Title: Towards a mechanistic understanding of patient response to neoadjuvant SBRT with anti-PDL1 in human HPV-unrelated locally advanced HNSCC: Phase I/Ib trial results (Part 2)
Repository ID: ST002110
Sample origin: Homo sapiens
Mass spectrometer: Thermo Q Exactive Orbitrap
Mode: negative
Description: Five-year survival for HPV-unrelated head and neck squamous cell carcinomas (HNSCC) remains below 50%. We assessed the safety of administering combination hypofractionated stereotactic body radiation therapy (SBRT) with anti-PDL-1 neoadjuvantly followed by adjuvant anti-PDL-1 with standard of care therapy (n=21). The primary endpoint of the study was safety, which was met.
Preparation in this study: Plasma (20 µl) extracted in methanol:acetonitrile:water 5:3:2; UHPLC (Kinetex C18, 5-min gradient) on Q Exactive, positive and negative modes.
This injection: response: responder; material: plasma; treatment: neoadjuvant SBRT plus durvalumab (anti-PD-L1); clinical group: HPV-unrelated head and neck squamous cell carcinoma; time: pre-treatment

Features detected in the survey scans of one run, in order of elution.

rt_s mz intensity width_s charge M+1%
115 747.566 2.2e4 11 1 53
115 556.319 1.9e4 2 - -
115 299.186 1.9e4 8 - -
115 857.675 1.6e4 14 - -
115 309.154 1.6e4 2 - -
115 855.659 1.3e4 14 - -
115 775.597 1.1e4 10 - -
115 125.096 1.1e4 2 - -
115 327.218 1.1e4 7 - -
115 168.029 9.8e3 2 - -
115 829.643 9.3e3 3 - -
115 444.142 8.4e3 5 - -
115 219.088 7.7e3 7 - -
115 259.191 7.4e3 2 - -
116 150.001 8.7e4 2 - -
116 281.088 6.3e4 2 - -
116 830.592 6.0e4 15 1 56
116 365.164 5.9e4 14 - -
116 235.082 4.7e4 2 - -
116 205.090 4.0e4 2 - -
116 482.254 3.9e4 8 2 61
116 211.133 3.3e4 3 - -
116 352.205 3.2e4 12 - -
116 828.576 3.0e4 12 - -
116 429.180 2.8e4 13 1 40
116 135.944 2.8e4 6 - -
116 854.592 2.5e4 15 1 57
116 818.591 1.6e4 8 - -
116 419.151 1.6e4 14 - -
116 241.181 1.4e4 5 - -
116 816.576 1.4e4 9 - -
116 221.103 1.3e4 11 - -
116 844.606 1.3e4 10 - -
116 248.080 1.0e4 5 - -
116 267.160 9.0e3 5 - -
116 201.113 1.7e5 2 - -
116 619.289 1.5e5 2 1 32
116 171.138 4.3e4 3 - -
116 595.289 3.8e4 2 - -
116 79.955 1.5e4 3 - -
117 213.113 7.3e4 2 - -
117 239.067 5.9e4 2 - -
117 256.192 4.9e4 2 - -
117 581.239 2.6e4 3 - -
117 271.192 9.5e3 4 - -
117 761.581 8.5e3 5 - -
117 284.268 7.8e3 5 - -
117 141.091 1.4e5 3 - -
117 129.091 1.0e5 3 - -
117 255.160 6.5e4 4 1 16
117 166.061 1.7e4 11 - -
117 366.165 1.3e4 11 - -
117 468.289 9.7e3 9 - -
117 216.853 9.1e3 6 - -
117 325.202 8.8e3 3 - -
117 92.032 8.2e3 5 - -
117 391.316 7.2e3 6 - -
117 176.082 6.9e3 3 - -
118 329.233 1.7e5 3 1 21
118 480.309 9.0e4 6 1 25
118 279.164 6.8e4 2 - -
118 283.191 4.4e4 6 1 15
118 152.034 4.1e4 2 - -
118 411.170 2.9e4 18 - -
118 272.187 2.5e4 2 - -
118 269.176 2.0e4 8 - -
118 223.133 2.0e4 3 - -
118 183.010 1.4e4 3 - -
118 180.033 1.1e4 8 - -
118 407.265 9.7e3 13 - -
118 255.196 8.7e3 2 - -
118 786.530 8.1e3 8 - -
118 180.077 7.2e3 5 - -
118 530.302 1.4e5 3 1 26
118 309.174 1.3e5 1 - -
118 305.216 9.3e4 2 - -
118 215.165 8.7e4 2 - -
118 557.321 4.3e4 5 - -
118 457.236 4.2e4 2 - -
118 608.318 3.3e4 2 - -
118 612.261 2.5e4 3 - -
118 591.319 2.1e4 2 - -
119 353.200 5.8e4 2 - -
119 433.236 4.0e4 2 - -
119 593.335 3.3e4 2 - -
119 199.133 1.2e5 6 1 11
119 112.987 6.0e4 7 - -
119 323.190 2.5e4 2 - -
119 285.207 1.7e4 4 - -
119 366.221 1.1e4 4 - -
119 817.579 8.4e3 5 - -
119 281.176 6.2e3 3 - -
120 270.208 7.9e4 2 - -
120 810.530 3.6e4 11 1 48
120 307.195 2.0e4 2 - -
120 115.002 1.8e4 10 - -
120 367.215 1.2e4 2 - -
120 269.212 8.7e3 4 - -
120 455.267 6.6e3 5 - -
120 306.200 6.3e3 2 - -
120 213.149 6.3e4 3 1 14
120 257.176 6.0e4 3 - -
120 407.281 2.2e4 2 - -
120 453.286 9.8e3 3 - -
120 237.149 7.8e3 4 - -
121 580.362 1.5e5 3 1 27
121 556.318 4.8e4 3 - -
121 558.314 9.6e3 2 - -
121 638.277 8.6e3 2 - -
121 470.260 5.7e3 3 - -
121 583.337 1.6e4 3 - -
121 268.192 1.3e4 7 - -
122 128.011 2.3e4 3 - -
123 167.107 2.2e4 2 - -
123 829.580 1.5e4 13 - -
123 377.301 1.2e4 12 - -
123 143.107 1.8e5 2 - -
123 271.191 3.0e4 2 - -
123 832.603 1.7e4 15 - -
123 391.287 1.3e4 5 - -
123 856.605 1.3e4 11 - -
123 316.739 1.3e4 4 - -
123 367.261 1.1e4 5 - -
123 341.174 1.1e4 11 - -
123 103.002 8.9e3 8 - -
123 175.098 7.9e3 6 - -
125 114.007 2.5e4 4 - -
125 103.016 1.9e5 2 - -
125 282.207 3.8e4 4 - -
125 215.165 3.1e4 2 - -
126 128.011 1.2e5 3 - -
126 227.165 6.4e4 2 - -
126 142.025 2.0e4 2 - -
126 139.050 1.8e4 4 - -
126 176.093 2.0e4 4 - -
127 125.993 1.4e4 3 - -
128 459.202 1.4e5 2 - -
128 114.008 1.1e5 3 - -
128 204.088 4.1e4 3 - -
129 145.998 7.1e4 19 - -
129 181.035 4.5e4 16 - -
129 148.033 2.3e5 19 - -
129 149.009 2.2e5 19 - -
129 161.009 2.1e5 19 - -
129 177.041 2.0e5 20 - -
129 135.019 2.0e5 18 - -
129 121.003 1.8e5 18 - -
129 162.030 1.8e5 19 - -
129 96.019 1.6e5 18 - -
129 137.046 1.6e5 26 - -
129 123.006 1.4e5 19 - -
129 115.014 1.4e5 15 - -
129 99.990 1.3e5 14 - -
129 107.995 1.3e5 14 - -
129 126.030 1.3e5 15 - -
129 75.007 1.2e5 14 - -
129 139.025 1.2e5 16 - -
129 216.052 1.2e5 17 - -
129 140.009 1.1e5 15 - -
129 191.057 1.0e5 19 - -
129 85.003 1.0e5 18 - -
129 125.034 1.0e5 18 - -
129 176.020 1.0e5 20 - -
129 84.008 9.5e4 21 - -
129 172.051 9.5e4 19 - -
129 124.998 9.3e4 11 - -
129 173.009 8.7e4 18 - -
129 152.045 8.5e4 17 - -
129 216.088 8.3e4 3 - -
129 139.014 7.3e4 11 - -
129 140.045 7.1e4 14 - -
129 109.014 7.0e4 17 - -
129 137.009 6.9e4 12 - -
129 251.068 6.7e4 19 - -
129 166.025 6.6e4 13 - -
129 100.003 6.3e4 14 - -
129 179.020 6.2e4 13 - -
129 113.034 6.1e4 18 - -
129 134.046 6.1e4 16 - -
129 125.009 5.8e4 13 - -
129 152.009 5.8e4 12 - -
129 149.022 5.7e4 20 - -
129 365.218 5.7e4 2 - -
129 154.025 5.5e4 10 - -
129 162.017 5.5e4 18 - -
129 151.014 5.2e4 14 - -
129 191.020 5.1e4 17 - -
129 114.018 5.1e4 4 - -
129 114.030 5.0e4 7 - -
129 83.995 4.8e4 8 - -
129 178.036 4.7e4 19 - -
129 203.068 4.6e4 19 - -
129 467.286 4.5e4 4 - -
129 110.023 4.3e4 5 - -
129 218.031 4.3e4 2 - -
129 135.006 4.3e4 7 - -
129 178.061 4.3e4 5 - -
129 119.060 4.1e4 3 - -
129 186.005 3.9e4 3 - -
129 199.045 3.6e4 3 - -
